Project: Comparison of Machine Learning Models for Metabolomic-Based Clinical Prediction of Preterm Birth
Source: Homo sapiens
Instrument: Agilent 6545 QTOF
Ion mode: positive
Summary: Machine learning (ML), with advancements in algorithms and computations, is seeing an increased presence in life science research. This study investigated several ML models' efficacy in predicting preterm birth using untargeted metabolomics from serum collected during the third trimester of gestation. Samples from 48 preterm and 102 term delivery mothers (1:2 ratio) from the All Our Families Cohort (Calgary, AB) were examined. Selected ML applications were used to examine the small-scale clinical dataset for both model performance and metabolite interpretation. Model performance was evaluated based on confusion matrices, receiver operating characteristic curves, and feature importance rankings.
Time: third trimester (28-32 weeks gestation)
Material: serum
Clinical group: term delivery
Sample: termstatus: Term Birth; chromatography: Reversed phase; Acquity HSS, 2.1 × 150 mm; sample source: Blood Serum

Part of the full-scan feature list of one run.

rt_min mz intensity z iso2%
9.22 534.336 9.4e2 - -
9.22 518.175 7.2e2 - -
9.22 797.521 1.4e3 1 -
9.22 462.305 1.2e3 - -
9.22 337.234 7.8e2 - -
9.22 408.279 5.8e2 - -
9.22 498.190 5.5e2 - -
9.24 319.187 8.2e2 - -
9.24 399.264 6.0e2 - -
9.25 593.367 1.8e3 2 -
9.25 471.291 7.6e2 - -
9.26 512.322 8.0e2 2 -
9.26 264.130 5.8e2 - -
9.26 251.162 5.2e2 - -
9.27 571.355 2.3e3 2 -
9.27 410.757 1.7e3 - -
9.27 434.274 5.6e2 - -
9.27 278.175 5.5e2 - -
9.27 227.201 3.5e3 1 -
9.27 753.495 2.9e3 - -
9.27 186.185 8.6e2 - -
9.27 748.540 5.6e2 - -
9.28 568.877 8.4e2 2 -
9.28 590.890 6.7e2 - -
9.28 385.764 5.4e2 - -
9.29 388.744 1.4e3 - -
9.30 305.208 1.7e3 1 -
9.30 673.422 6.2e2 2 -
9.30 295.189 6.6e2 - -
9.31 279.098 1.8e3 1 -
9.31 754.498 1.0e3 - -
9.32 549.341 3.2e3 - -
9.33 679.459 2.1e3 1 -
9.33 546.864 1.1e3 2 -
9.33 651.410 6.8e2 2 -
9.35 516.305 3.5e3 1 -
9.35 266.639 2.6e3 2 -
9.35 261.182 7.0e2 - -
9.35 583.343 6.6e2 - -
9.36 549.843 1.7e3 2 -
